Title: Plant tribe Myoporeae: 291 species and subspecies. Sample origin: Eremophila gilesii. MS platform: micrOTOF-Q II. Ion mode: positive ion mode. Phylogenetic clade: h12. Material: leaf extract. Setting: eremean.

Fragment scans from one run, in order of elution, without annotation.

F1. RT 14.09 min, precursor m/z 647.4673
99.038	7
123.117	8
139.110	16
167.116	8
169.128	11
185.130	8
189.125	7
191.113	6
305.245	28
307.225	49
308.239	11
311.227	6
317.287	6
323.259	100
324.257	22
325.239	19

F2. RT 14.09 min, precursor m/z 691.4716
123.126	4
139.114	8
141.115	5
169.127	9
199.130	11
201.122	5
239.145	5
289.219	6
291.238	5
301.214	12
302.220	5
303.235	7
305.245	8
317.210	14
319.226	32
320.220	6
321.243	18
322.260	5
335.223	13
335.260	11
337.235	100
338.244	26
339.248	35
340.258	5
351.259	5
353.233	9
355.253	20
356.250	6
371.237	5
371.283	5
501.962	6
655.466	7
657.462	5
672.480	5
674.454	5
675.453	6

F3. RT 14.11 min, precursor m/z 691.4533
121.101	6
123.128	5
127.119	6
133.118	5
139.081	6
139.113	6
141.127	5
169.122	5
199.136	9
287.235	6
299.202	7
301.214	14
303.231	8
305.234	9
307.225	5
317.209	8
318.206	10
318.246	8
319.238	11
320.217	5
320.263	6
321.243	14
335.224	19
336.227	7
337.237	100
337.386	5
338.238	15
338.297	6
339.255	28
340.256	6
341.266	5
353.240	8
354.224	5
355.246	20
655.456	9
673.463	7

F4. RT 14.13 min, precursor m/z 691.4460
127.117	6
139.108	7
163.151	7
185.116	8
291.236	13
299.210	7
301.221	14
303.231	11
304.229	8
305.240	15
317.208	26
319.229	29
319.294	10
320.236	8
321.239	32
322.240	7
322.281	6
323.270	16
335.227	21
336.226	8
337.236	100
337.377	9
338.239	19
339.253	30
341.274	6
353.232	13
354.238	8
355.240	21
371.269	7
655.447	8
655.635	7
656.470	9
657.482	8
673.503	13
674.479	9
675.468	7

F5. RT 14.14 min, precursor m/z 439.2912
81.069	24
93.071	10
95.085	22
105.073	9
107.086	14
109.101	35
119.088	14
121.103	18
123.115	25
131.089	9
133.103	14
135.116	15
137.129	9
145.098	12
147.114	23
149.096	12
149.132	18
151.113	10
157.098	9
161.095	9
161.132	25
163.147	11
185.129	12
187.160	9
191.124	12
199.150	13
213.161	12
255.213	27
259.166	13
265.193	9
273.223	30
283.204	14
301.217	94
302.221	23
319.224	100
320.226	17

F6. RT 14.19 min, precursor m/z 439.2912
81.068	17
85.064	7
93.070	14
95.087	17
105.070	11
107.086	20
109.102	25
119.086	12
121.101	20
123.116	21
131.085	6
133.100	10
135.116	16
145.103	11
147.119	18
149.131	11
159.118	11
161.130	15
163.148	10
173.137	11
179.105	7
185.131	11
193.118	10
199.146	13
203.141	9
221.156	7
231.136	14
245.152	11
255.213	29
273.221	26
274.223	8
283.204	23
301.217	84
302.221	24
319.226	100
320.232	23

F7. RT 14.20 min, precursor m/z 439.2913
81.070	17
93.069	18
95.085	33
105.071	11
107.086	17
109.101	34
119.084	15
121.101	14
123.117	24
131.085	9
133.102	14
135.116	12
145.102	17
147.116	29
149.136	15
159.116	12
161.132	21
163.148	10
173.134	11
179.105	9
185.137	15
191.140	9
199.146	15
203.145	12
213.161	9
231.132	15
245.154	9
255.212	32
256.212	8
273.220	26
283.206	22
301.214	93
302.217	20
319.226	100
320.230	18
337.233	9

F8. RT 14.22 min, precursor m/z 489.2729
69.065	8
81.069	8
91.055	9
95.082	9
97.099	6
107.086	9
109.104	8
119.082	8
121.101	6
123.115	15
133.102	11
145.102	7
147.115	13
149.132	10
159.113	9
161.135	9
163.149	10
173.130	9
187.139	7
193.121	8
213.160	11
217.122	6
231.131	7
245.150	9
255.207	19
273.218	14
283.203	21
291.223	6
301.216	75
302.222	19
317.211	6
319.225	100
320.230	20
337.238	13
455.274	8
473.284	20

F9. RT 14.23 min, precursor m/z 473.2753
91.052	15
95.083	13
107.086	27
109.102	17
119.087	9
121.101	17
123.136	9
131.082	11
135.119	14
145.095	15
149.095	14
149.132	14
159.120	12
161.141	22
163.146	12
171.117	10
173.134	10
175.146	8
188.156	10
189.158	9
199.146	8
203.148	15
215.179	8
227.180	9
231.135	10
255.206	21
265.191	12
273.217	12
283.202	18
291.222	15
301.218	100
302.221	15
319.223	70
320.235	18
337.219	27
437.277	9

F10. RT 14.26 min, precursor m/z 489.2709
81.069	17
91.055	22
93.071	15
95.086	20
107.084	20
109.100	13
119.088	17
121.102	13
123.118	9
131.084	11
133.102	17
135.116	10
145.099	10
147.116	18
149.139	9
159.116	14
161.136	15
165.092	9
173.131	18
175.148	10
187.144	10
191.143	9
205.128	9
231.134	10
245.152	10
255.208	21
259.170	9
273.218	22
283.202	23
301.217	94
302.220	24
317.210	9
319.226	100
320.231	25
337.237	9
473.291	10

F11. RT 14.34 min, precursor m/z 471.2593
81.071	21
91.056	24
93.069	11
95.087	17
107.084	17
109.103	15
119.086	17
121.098	34
123.115	14
131.087	19
133.099	29
145.102	11
157.110	13
159.119	20
161.132	12
171.120	10
173.133	18
197.131	17
199.187	10
211.146	10
213.158	19
245.152	10
253.196	35
255.206	10
259.166	40
271.208	24
272.202	12
281.189	19
289.212	20
299.199	100
300.205	12
300.257	12
301.218	20
317.213	51
318.209	21
335.228	21

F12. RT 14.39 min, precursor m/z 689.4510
121.057	6
123.113	12
133.098	7
175.150	6
183.141	9
187.153	6
199.135	10
211.132	7
227.161	6
299.198	14
301.219	11
303.227	14
303.268	8
315.171	6
317.213	53
319.225	60
320.246	14
321.240	24
322.050	6
333.213	8
335.220	45
336.283	9
337.236	100
338.244	16
339.254	16
340.255	6
351.211	7
353.232	57
355.240	11
369.228	7
641.454	6
655.441	12
671.370	8
671.450	8
672.434	7
673.472	19

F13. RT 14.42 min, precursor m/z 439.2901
67.058	10
69.079	10
93.068	17
95.085	16
97.061	9
107.091	10
109.106	10
121.100	20
133.103	12
135.111	10
147.116	8
149.131	9
159.115	9
161.134	8
171.115	8
173.132	9
175.143	8
181.124	8
187.146	7
193.117	21
199.151	14
223.138	16
231.139	11
245.154	11
246.174	10
255.210	14
265.194	9
274.227	9
283.202	27
291.227	11
301.213	100
302.214	20
303.241	10
318.218	9
319.224	43
421.301	9

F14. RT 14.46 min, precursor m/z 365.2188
81.070	34
93.071	50
95.086	32
105.070	39
107.085	71
109.101	48
119.085	42
121.100	57
123.116	41
131.086	46
133.102	100
135.081	35
135.115	57
143.086	47
145.101	43
147.116	73
157.102	33
159.118	37
161.133	49
173.132	50
185.132	67
195.118	43
199.143	38
209.130	35
213.124	39
227.142	30
237.129	34
241.195	34
251.177	40
269.190	79
271.204	32
279.174	37
287.201	44
289.215	43
297.186	79
315.195	77

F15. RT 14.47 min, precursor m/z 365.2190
81.069	53
91.054	28
93.070	49
95.085	44
105.070	33
107.085	74
109.100	72
119.086	58
121.101	76
123.117	42
131.086	42
133.101	99
135.116	45
143.085	46
145.101	35
147.079	35
147.116	82
149.096	41
159.116	33
161.131	78
171.114	35
173.133	43
175.143	30
185.133	70
195.118	50
209.132	41
213.128	45
227.140	31
237.128	35
241.194	44
251.181	44
269.190	75
279.172	47
287.200	64
297.183	100
315.195	79

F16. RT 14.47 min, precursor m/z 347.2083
79.053	21
81.069	34
91.055	29
93.069	48
95.086	25
105.069	60
107.085	73
109.102	26
119.085	75
121.101	41
131.085	48
133.101	100
135.119	26
143.085	29
145.101	20
147.115	60
149.093	25
157.100	30
161.091	24
161.134	26
171.118	22
173.133	40
175.147	28
185.129	40
195.114	46
199.145	21
209.134	33
213.126	25
223.114	26
227.163	25
241.116	23
251.180	25
269.189	32
279.174	24
287.198	21
297.187	38

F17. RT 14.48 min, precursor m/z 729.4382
255.134	1
259.135	1
269.191	3
273.149	1
287.200	7
288.203	1
289.216	11
290.217	2
297.183	8
298.186	1
315.194	31
316.200	6
329.209	3
333.205	8
334.207	2
347.221	100
348.225	20
349.230	2
365.230	30
366.236	5

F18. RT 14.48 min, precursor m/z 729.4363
259.135	1
269.189	3
273.149	1
287.201	5
288.200	1
289.215	10
290.219	2
297.184	7
298.188	1
301.213	1
315.195	33
316.199	6
329.209	2
333.207	8
334.209	2
347.221	100
348.225	22
349.230	2
365.232	28
366.235	6

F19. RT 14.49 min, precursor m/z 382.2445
93.071	9
95.085	10
107.086	17
109.100	20
119.085	10
121.101	15
123.117	10
131.085	10
133.102	26
135.117	11
147.116	26
149.097	14
149.131	14
161.133	21
173.131	22
185.134	20
195.120	10
199.146	10
209.130	15
213.128	13
227.143	13
241.126	12
241.193	20
251.179	17
255.135	14
269.188	45
270.192	14
271.198	12
279.175	25
287.200	35
289.215	28
297.184	67
298.189	17
315.195	100
316.197	20
347.218	33

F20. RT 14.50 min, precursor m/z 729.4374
259.132	2
269.188	3
273.147	1
279.177	1
287.200	6
288.204	2
289.215	10
290.218	2
297.184	7
298.188	2
315.195	35
316.198	7
329.211	2
333.204	8
334.208	2
347.221	100
348.224	22
349.228	2
365.232	30
366.234	6

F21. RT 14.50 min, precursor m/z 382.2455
93.070	12
95.085	14
107.085	19
109.101	22
121.102	19
123.117	14
131.084	17
133.101	30
135.079	12
135.116	18
145.102	14
147.117	26
149.094	12
149.130	11
161.131	24
173.132	23
185.131	24
195.116	13
209.135	12
213.125	13
223.112	11
237.130	11
241.196	15
251.177	24
255.138	18
269.189	45
271.205	15
279.173	26
287.200	42
288.201	11
289.216	35
297.184	78
298.188	16
315.195	100
316.197	19
347.223	29

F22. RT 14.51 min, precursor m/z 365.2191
81.070	43
93.070	48
95.086	57
105.070	45
107.085	62
109.101	62
119.086	50
121.101	65
123.117	34
131.085	46
133.101	100
135.118	44
143.084	39
145.101	43
147.116	76
149.096	33
149.131	26
159.117	38
161.131	59
171.116	31
173.132	51
175.147	30
185.131	68
195.118	34
209.133	41
213.127	45
237.128	33
241.195	41
251.179	48
255.139	26
269.190	79
279.175	37
287.199	51
289.214	28
297.185	87
315.197	78

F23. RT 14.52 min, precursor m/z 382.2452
93.071	13
107.086	20
109.102	19
121.100	15
123.118	13
131.087	15
133.100	31
135.116	12
147.117	23
149.095	13
159.119	11
161.132	23
173.131	21
185.133	20
195.117	10
209.132	17
217.123	11
223.115	14
227.146	12
237.126	17
241.124	10
241.195	15
251.178	18
255.138	13
269.190	50
270.193	10
279.174	26
287.199	36
288.204	11
289.216	30
297.185	77
298.188	16
315.194	100
316.200	20
329.209	10
347.225	23

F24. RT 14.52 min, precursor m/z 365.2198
81.070	35
93.070	51
95.085	52
105.070	54
107.086	64
109.101	63
119.085	52
121.101	74
123.116	42
131.086	52
133.101	100
135.079	29
135.116	46
143.086	49
145.101	35
147.117	83
149.096	38
149.130	35
159.116	41
161.131	74
173.131	60
175.148	32
185.132	70
195.117	38
209.132	51
213.128	44
227.143	30
237.128	33
241.195	50
251.178	46
269.190	89
279.175	46
287.201	63
289.214	41
297.186	98
315.195	81

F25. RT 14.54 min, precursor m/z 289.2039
69.071	22
79.054	20
81.068	23
83.085	24
91.053	21
93.069	28
95.087	100
105.070	29
107.084	32
109.103	48
117.069	23
119.085	30
121.100	32
123.117	14
131.086	20
133.100	22
137.062	21
137.094	22
145.102	16
147.118	17
149.136	16
151.078	18
151.108	13
159.118	30
161.132	14
165.093	15
171.117	20
173.132	43
185.130	21
187.145	15
191.142	17
201.122	20
207.137	22
219.142	15
253.197	12
271.205	12

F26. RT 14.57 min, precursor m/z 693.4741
109.101	11
121.099	10
247.176	7
291.240	7
301.221	23
302.221	12
303.233	24
304.234	11
317.214	6
319.231	67
320.225	14
321.240	44
322.240	9
323.258	12
335.228	9
337.240	57
338.248	18
339.253	100
340.254	22
341.261	8
343.287	6
355.250	25
374.248	8
636.500	6
639.475	11
640.453	10
655.596	7
657.471	22
658.478	12
659.466	7
674.437	12
675.484	89
675.682	7
676.497	47
677.494	11
677.558	9

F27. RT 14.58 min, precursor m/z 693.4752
111.084	7
283.205	7
285.221	6
291.237	6
301.216	30
302.228	8
303.235	20
319.225	58
320.232	11
321.241	31
322.251	7
323.258	8
335.224	5
337.236	37
338.241	18
339.251	100
340.255	29
340.305	8
341.274	7
353.226	5
355.246	22
356.254	8
371.238	8
639.456	6
641.477	5
655.454	5
656.456	7
657.469	25
658.478	6
658.575	5
675.479	67
675.605	10
676.491	30
676.634	6
677.464	8
678.471	5

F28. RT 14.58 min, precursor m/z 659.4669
95.093	5
111.094	6
123.122	4
145.093	6
147.129	6
151.112	8
161.132	8
193.159	5
217.154	6
263.191	4
271.186	5
285.220	8
287.243	8
289.229	6
299.201	5
303.233	29
305.245	16
306.242	9
307.231	6
319.221	5
321.243	100
322.245	18
323.249	9
332.235	6
337.232	7
339.248	19

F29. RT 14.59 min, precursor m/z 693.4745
95.084	5
109.101	4
123.122	5
175.154	5
225.161	7
255.211	6
283.207	10
285.222	8
289.201	6
301.215	29
302.219	14
303.233	29
304.238	4
305.241	4
317.211	7
319.228	82
320.231	18
321.240	40
322.241	10
323.249	4
337.236	44
338.237	12
339.253	100
340.254	24
341.261	10
351.218	5
355.252	24
356.266	4
497.462	4
639.468	9
657.483	22
658.490	8
674.465	6
675.486	72
676.500	44
677.476	12

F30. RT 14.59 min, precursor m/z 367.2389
81.069	49
93.070	50
95.086	61
105.070	48
107.085	77
109.102	91
119.086	59
121.102	65
123.116	60
131.086	53
133.101	100
135.118	51
143.084	43
145.102	33
147.116	69
149.095	30
149.133	41
159.119	38
161.131	77
171.117	34
173.132	59
175.146	32
185.133	67
195.115	33
209.130	55
213.129	36
227.141	31
241.197	34
251.181	41
269.191	73
279.174	43
287.201	51
289.216	36
297.187	61
298.186	48
315.195	68

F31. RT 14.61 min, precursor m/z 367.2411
81.070	51
93.071	51
95.086	50
105.071	38
107.087	78
109.102	75
119.085	50
121.101	79
123.116	52
131.086	53
133.101	100
135.117	36
143.084	30
145.100	29
147.117	65
149.131	33
159.117	34
161.132	58
163.112	27
171.116	36
173.134	34
185.132	51
187.147	33
195.116	40
209.130	30
213.130	33
223.114	28
241.191	37
269.188	67
270.193	29
287.197	49
289.213	34
297.185	66
298.189	44
315.198	62
316.205	30

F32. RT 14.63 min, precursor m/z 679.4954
79.065	5
121.096	6
139.107	8
227.178	7
255.221	6
267.206	8
285.229	7
287.249	11
289.220	5
303.245	11
305.248	82
306.243	23
307.233	9
319.232	5
321.242	44
323.251	42
324.265	12
335.195	5
335.237	6
337.221	9
338.244	6
339.251	100
339.408	5
340.257	16
341.265	15
342.278	7
355.240	7
625.471	10
643.489	16
643.556	11
645.488	8
659.507	5
661.507	61
661.752	5
662.499	33
664.469	5

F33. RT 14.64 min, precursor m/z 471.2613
81.073	18
105.070	12
107.084	28
109.100	24
119.086	25
121.100	21
123.115	40
124.119	12
133.100	13
147.119	17
149.134	16
151.075	16
159.117	21
161.132	16
163.111	17
163.147	24
167.105	12
169.090	19
171.116	13
173.130	17
177.128	12
197.132	13
211.147	12
229.154	13
231.145	18
253.195	16
271.203	18
283.204	16
289.214	12
299.204	53
301.219	29
317.212	100
318.214	21
319.233	21
335.220	57
336.228	24

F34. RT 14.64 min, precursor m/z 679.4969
109.105	5
137.134	5
147.117	5
173.135	5
177.022	4
199.146	5
213.166	4
269.229	6
275.247	4
287.235	19
303.250	15
304.242	5
305.250	100
306.254	12
307.246	6
319.234	5
321.241	23
322.246	6
323.258	49
324.264	8
326.253	5
336.243	5
337.235	4
339.251	99
340.257	17
341.267	16
342.287	6
355.242	4
526.363	4
548.988	4
626.470	4
643.494	15
644.484	7
661.502	83
662.512	37
663.506	9

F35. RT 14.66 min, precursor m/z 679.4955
95.087	6
109.101	8
123.118	5
175.151	4
217.156	5
241.188	5
267.208	4
269.227	8
285.221	4
287.234	11
288.234	4
303.233	20
305.248	67
306.249	21
307.242	5
319.232	6
321.246	18
322.251	4
323.258	28
324.258	7
325.277	4
337.244	5
339.252	100
340.252	23
341.272	17
613.478	4
625.470	4
643.495	10
644.487	7
645.468	4
661.503	100
662.504	33
663.463	6
663.515	9
663.583	5
664.489	4

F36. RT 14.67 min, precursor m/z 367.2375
81.070	37
93.069	35
95.087	44
105.070	38
107.086	61
109.102	34
119.086	54
121.101	62
123.115	31
131.086	32
133.102	85
135.081	17
135.116	27
137.095	19
145.101	24
147.116	76
149.130	21
159.117	37
161.133	45
171.118	24
173.132	39
175.149	100
183.116	19
185.132	32
197.134	37
211.146	63
229.160	16
253.195	61
254.199	17
271.207	34
281.190	26
289.217	36
297.185	17
299.199	57
315.200	17
317.211	20

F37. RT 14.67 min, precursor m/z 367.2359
81.070	27
91.055	14
93.071	25
95.086	28
105.069	37
107.086	38
109.101	28
119.086	45
121.101	36
123.117	16
131.085	20
133.101	61
134.103	13
135.118	31
143.089	16
145.101	19
147.117	57
149.095	15
149.133	14
159.116	17
161.133	32
171.115	13
173.133	24
175.148	100
176.152	13
183.115	17
185.133	14
187.146	13
197.133	32
211.148	46
212.150	13
253.193	43
271.203	28
281.189	17
289.216	28
299.199	41

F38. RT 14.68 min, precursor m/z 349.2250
67.055	11
81.071	22
91.054	13
93.070	25
95.087	20
105.070	40
107.086	31
109.102	15
119.085	47
121.104	20
131.087	13
133.101	64
134.105	10
135.119	28
137.094	10
143.084	10
145.102	22
147.117	37
149.096	12
149.133	11
155.084	12
159.116	16
161.134	28
169.108	10
171.120	12
173.134	13
175.147	100
176.153	15
183.114	17
185.136	10
197.133	14
211.147	19
229.153	14
253.196	21
257.169	9
299.201	20

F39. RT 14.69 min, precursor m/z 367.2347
81.069	19
93.071	15
95.086	27
105.070	33
107.085	39
109.101	24
119.086	47
121.102	37
123.117	14
131.085	18
133.101	48
135.117	29
137.096	13
145.100	25
147.117	72
149.133	14
159.118	14
161.133	31
173.133	30
175.149	100
176.151	16
183.116	16
185.131	12
197.133	36
211.148	51
212.152	12
229.159	15
253.196	43
271.205	25
281.189	15
289.215	20
299.201	46
300.205	11
317.211	20
331.225	12
349.232	12

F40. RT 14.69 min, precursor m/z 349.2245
69.069	9
79.052	11
81.070	17
91.054	10
93.070	20
95.088	19
105.070	34
107.085	33
109.065	9
109.102	17
119.084	55
121.101	26
123.119	9
131.084	27
133.101	56
135.117	17
143.087	8
145.101	13
147.117	41
149.129	9
159.117	15
161.132	27
163.111	11
171.119	8
173.131	26
175.148	100
176.151	18
183.114	12
185.135	10
187.143	8
197.132	23
211.150	22
253.195	16
271.205	8
289.221	10
299.203	16
